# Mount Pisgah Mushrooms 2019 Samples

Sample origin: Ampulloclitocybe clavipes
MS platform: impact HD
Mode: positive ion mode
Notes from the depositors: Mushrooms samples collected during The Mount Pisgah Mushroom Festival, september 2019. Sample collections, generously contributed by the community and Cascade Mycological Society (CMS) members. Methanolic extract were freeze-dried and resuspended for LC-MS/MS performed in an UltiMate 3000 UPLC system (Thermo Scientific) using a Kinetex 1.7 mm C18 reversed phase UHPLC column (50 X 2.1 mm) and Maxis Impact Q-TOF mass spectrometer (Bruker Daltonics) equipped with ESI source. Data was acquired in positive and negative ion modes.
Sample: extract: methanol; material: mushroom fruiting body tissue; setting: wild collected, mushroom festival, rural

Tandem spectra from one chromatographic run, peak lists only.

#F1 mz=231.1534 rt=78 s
168.0369=100,183.0614=38,110.0557=35
109.0477=35,72.0472=23,127.0063=18
116.0428=17,169.0415=15,141.0231=15
134.0453=12

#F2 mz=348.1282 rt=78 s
185.0775=100,245.0582=75,125.9979=45
127.0057=21,119.0218=20,304.1353=20
183.0720=18,91.0236=16,217.0619=14
186.0804=10

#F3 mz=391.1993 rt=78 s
230.1218=100,307.1539=50,309.1687=38
355.1772=33,216.1040=29,168.0367=23
212.1108=21,184.0678=20,183.0645=20
150.0675=18

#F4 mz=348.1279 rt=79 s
185.0775=100,245.0583=68,125.9980=45
119.0219=21,127.0058=21,91.0236=20
183.0708=20,304.1359=15,217.0613=14
186.0807=10

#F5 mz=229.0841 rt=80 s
168.0370=100,183.0614=77,109.0474=25
116.0433=24,110.0554=20,127.0057=17
169.0422=16,184.0663=11,141.0232=11
201.0940=9

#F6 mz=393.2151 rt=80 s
230.1214=100,307.1532=38,309.1684=37
216.1052=36,355.1763=26,212.1100=22
150.0677=22,198.0927=18,164.0840=14
116.0430=14

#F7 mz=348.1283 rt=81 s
185.0775=100,245.0582=66,125.9982=48
127.0055=26,119.0215=24,91.0235=19
183.0711=19,304.1350=18,217.0615=13
186.0803=12

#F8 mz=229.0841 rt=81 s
168.0369=100,183.0613=74,109.0476=25
116.0430=19,110.0548=17,127.0060=16
169.0419=14,184.0652=10,210.1050=10
201.0932=9

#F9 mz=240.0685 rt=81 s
84.9969=100,162.0316=68,149.0001=27
167.0111=19,168.0352=16,194.0654=13
110.0432=13,120.0529=12,127.0055=12
124.0599=11

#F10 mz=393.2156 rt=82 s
230.1215=100,309.1685=36,307.1534=30
216.1048=28,355.1766=22,212.1095=21
150.0672=17,164.0849=16,357.1916=11
231.1242=9

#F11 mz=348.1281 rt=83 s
185.0775=100,245.0583=70,125.9982=50
127.0055=23,119.0223=22,91.0239=20
304.1353=19,183.0707=18,217.0621=13
184.0738=9

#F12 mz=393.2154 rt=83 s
230.1222=100,309.1693=42,216.1053=38
307.1526=33,150.0679=26,355.1769=25
212.1113=18,198.0928=13,231.1235=13
164.0839=12

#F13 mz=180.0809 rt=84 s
120.0536=100,103.0249=64,121.0382=10
91.0238=10,121.0563=8,93.0397=7

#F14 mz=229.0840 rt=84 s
168.0367=100,183.0616=81,109.0475=25
110.0547=21,127.0060=21,169.0427=16
184.0667=10,201.0945=10,210.1058=9
141.0235=9

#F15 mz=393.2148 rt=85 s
230.1218=100,309.1697=37,216.1046=34
307.1530=29,150.0682=29,355.1772=28
212.1087=20,164.0845=13,198.0924=12
339.1814=11

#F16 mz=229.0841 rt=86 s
168.0369=100,183.0616=78,127.0061=23
109.0475=23,110.0550=21,169.0431=14
201.0946=10,166.0205=8,141.0234=8
202.1012=8

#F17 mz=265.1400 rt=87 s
120.0536=100,217.1158=50,263.1247=43
199.1035=36,110.0419=18,84.9970=16
103.0255=15,206.0971=13,136.0369=13
245.1111=10

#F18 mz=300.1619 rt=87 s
127.0061=100,197.0913=52,256.1685=12
198.0944=4,129.0026=4,128.0079=4

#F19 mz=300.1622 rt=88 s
127.0061=100,197.0916=50,256.1684=11
128.0095=5,198.0934=4

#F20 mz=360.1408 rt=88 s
168.0367=100,183.0622=89,84.9969=61
145.0256=55,127.0119=53,184.0689=51
182.0550=35,169.0443=34,108.9994=29
96.9985=27

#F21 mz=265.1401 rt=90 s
120.0531=100,217.1170=40,199.1048=30
263.1235=29,72.0475=18,84.9975=14
110.0448=12,121.0561=11,245.1127=10
103.0249=9

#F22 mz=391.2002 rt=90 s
230.1219=100,307.1537=42,355.1763=34
309.1688=27,216.1049=23,212.1106=20
150.0678=15,164.0856=14,168.0379=13
231.1251=12

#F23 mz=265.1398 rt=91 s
120.0536=100,217.1149=42,199.1033=34
263.1235=30,84.9968=12,110.0432=12
245.1141=11,72.0470=10,121.0576=10
153.1142=9

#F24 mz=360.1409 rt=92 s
183.0614=100,168.0366=91,84.9972=63
169.0441=44,184.0717=39,145.0247=38
127.0132=36,182.0544=35,109.0478=26
134.0470=23

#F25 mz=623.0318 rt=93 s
623.0327=100,540.0033=77,477.9840=31
558.0159=24,475.9875=15,393.9648=14
455.9825=12,415.9666=10,541.0060=10
413.9703=9

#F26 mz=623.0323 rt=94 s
623.0318=100,540.0037=77,477.9859=31
558.0146=25,475.9891=19,393.9634=16
455.9809=12,413.9716=11,415.9681=10
541.0067=9

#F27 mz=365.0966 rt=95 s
365.0984=100,185.0775=40,203.0333=35
184.0704=14,110.0418=13,120.0524=11
168.0379=9,125.0441=9,155.0600=9
183.0620=9

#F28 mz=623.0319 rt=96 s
623.0314=100,540.0043=85,477.9848=28
558.0161=25,475.9869=17,455.9814=16
393.9637=14,415.9651=11,413.9705=11
331.9452=8

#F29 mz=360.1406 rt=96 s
168.0379=100,183.0619=75,84.9975=58
145.0251=49,169.0438=48,127.0111=34
159.0691=31,109.0011=27,184.0729=27
182.0535=23

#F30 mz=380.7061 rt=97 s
143.0938=100,234.1281=53,185.0772=36
129.0763=30,171.0918=30,187.0521=21
72.0478=16,228.1166=16,147.0892=15
86.0650=10

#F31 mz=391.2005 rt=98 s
230.1221=100,307.1527=49,355.1763=24
309.1679=16,231.1262=15,212.1104=14
373.1848=13,136.0372=13,216.1030=12
248.1323=11

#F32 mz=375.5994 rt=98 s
168.0359=100,184.0687=81,183.0609=80
185.0772=71,169.0438=51,291.0629=41
229.0832=28,182.0539=27,170.0489=27
215.0999=24

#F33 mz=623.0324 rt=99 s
623.0304=100,540.0034=83,477.9842=33
558.0148=29,475.9896=20,393.9622=20
455.9842=15,413.9706=11,415.9666=10
351.9508=9

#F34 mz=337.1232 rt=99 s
234.0530=100,293.1306=35,206.0552=15
235.0566=12,127.0052=9,236.0518=8
174.0801=8,126.0288=6,178.0233=5

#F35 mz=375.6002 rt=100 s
168.0375=100,184.0706=75,183.0620=69
169.0450=61,185.0778=35,170.0523=31
291.0611=28,274.0957=24,182.0534=24
215.1053=22

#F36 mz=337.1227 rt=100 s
234.0528=100,293.1295=32,206.0553=16
235.0558=15,127.0062=13,174.0827=7
201.0690=7,278.0441=5,294.1328=5
126.0277=5

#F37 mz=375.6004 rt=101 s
168.0367=100,183.0618=78,185.0771=69
291.0619=65,184.0711=62,169.0438=39
170.0509=29,274.0989=23,251.0764=18
134.0452=16

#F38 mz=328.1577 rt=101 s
225.0872=100,127.0066=88,185.0775=52
125.9976=39,163.0997=38,156.0799=33
168.0367=33,211.1251=31,284.1630=27
183.0611=23

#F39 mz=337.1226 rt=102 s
234.0526=100,293.1295=31,127.0059=14
206.0557=12,235.0556=11,126.0281=8
174.0799=7,108.0153=6,236.0506=5
178.0225=5

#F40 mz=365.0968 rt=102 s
365.0949=100,203.0327=34,185.0760=24
120.0546=15,136.0487=10,128.0449=10
84.9958=9,118.0368=9,164.0468=8
156.0555=8

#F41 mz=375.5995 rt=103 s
168.0370=100,184.0704=69,185.0762=55
169.0444=54,183.0605=51,291.0592=37
129.0756=34,274.0960=31,273.0904=29
170.0546=29

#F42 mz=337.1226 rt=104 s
234.0526=100,293.1296=30,206.0558=14
127.0063=12,235.0557=12,174.0805=8
126.0290=6,108.0161=5,178.0225=5
236.0512=5

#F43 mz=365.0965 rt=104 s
365.0973=100,203.0334=52,185.0761=22
120.0542=21,136.0500=16,183.0605=13
127.0023=11,184.0719=10,166.0668=10
110.0475=9

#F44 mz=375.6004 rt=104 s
183.0614=100,168.0368=94,184.0694=83
169.0453=82,291.0613=77,170.0504=73
185.0767=54,259.0746=32,273.0882=30
274.0991=27

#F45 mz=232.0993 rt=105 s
127.0065=100,168.0368=66,110.0543=56
158.0735=54,133.0625=51,170.0343=45
169.0408=43,109.0476=34,187.1041=34
100.9937=32

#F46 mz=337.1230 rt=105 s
234.0531=100,293.1301=31,206.0562=15
127.0061=13,235.0559=10,174.0817=7
201.0709=6,126.0278=5,108.0166=5
294.1323=5

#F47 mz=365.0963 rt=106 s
365.0966=100,203.0340=20,185.0779=12
110.0435=12,120.0543=10,155.0594=10
127.0065=9,183.0611=9,130.0607=8
205.0340=8

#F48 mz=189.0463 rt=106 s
91.0236=100,118.0391=90,116.0217=43
128.0226=32,103.0249=21,84.9961=20
117.0297=18,142.0392=17,115.0287=16
146.0387=15

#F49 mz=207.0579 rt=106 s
91.0235=100,120.0541=25,162.1058=23
190.1022=19,118.0383=17,136.0600=16
146.0365=8,106.0349=7,92.0277=7
165.0448=7

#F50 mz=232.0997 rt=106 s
127.0059=100,168.0376=86,158.0744=71
133.0617=69,110.0540=61,109.0464=53
86.0646=48,187.1013=43,170.0355=41
100.9934=35

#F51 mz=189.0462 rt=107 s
91.0235=100,118.0368=60,116.0207=38
103.0246=30,117.0292=23,146.0379=18
128.0234=16,144.0197=15,145.0377=14
143.0493=13

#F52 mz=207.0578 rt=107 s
91.0238=100,190.1025=34,162.1042=28
120.0537=24,118.0382=21,93.0276=18
106.0369=18,136.0621=12,143.0486=11
70.0333=9

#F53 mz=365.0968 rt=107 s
365.0963=100,203.0338=28,110.0415=14
168.0370=13,120.0539=11,185.0770=10
125.9970=9,183.0618=8,261.0179=7
136.0532=7

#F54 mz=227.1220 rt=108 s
168.0366=100,109.0480=42,110.0553=38
183.0612=34,134.0446=19,169.0431=16
151.0085=16,153.1153=15,127.0061=15
82.0330=13

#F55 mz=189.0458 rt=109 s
91.0235=100,118.0376=75,116.0223=34
103.0255=31,146.0369=26,84.9962=26
117.0299=16,115.0273=16,128.0226=12
89.0073=11

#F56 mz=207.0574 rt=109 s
91.0236=100,190.1023=44,120.0537=37
162.1047=37,93.0271=24,118.0371=20
92.0270=12,103.0251=11,94.0343=10
106.0363=10

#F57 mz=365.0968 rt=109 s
365.0951=100,203.0333=28,120.0538=15
184.0715=11,86.0649=11,185.0791=9
110.0431=8,262.0182=8,337.1904=8
125.9977=7

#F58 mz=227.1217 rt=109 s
168.0369=100,183.0623=45,109.0476=39
110.0555=33,153.1149=18,134.0448=16
127.0070=16,141.0242=14,151.0084=12
82.0338=11

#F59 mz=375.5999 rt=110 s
169.0445=100,168.0366=89,184.0693=87
183.0626=77,291.0619=59,189.0444=52
170.0519=33,185.0737=33,273.0905=28
137.0709=22

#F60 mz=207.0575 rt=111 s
91.0234=100,120.0540=45,190.1016=34
162.1046=30,118.0375=19,103.0248=17
93.0267=11,106.0352=8,132.0569=7
70.0330=7
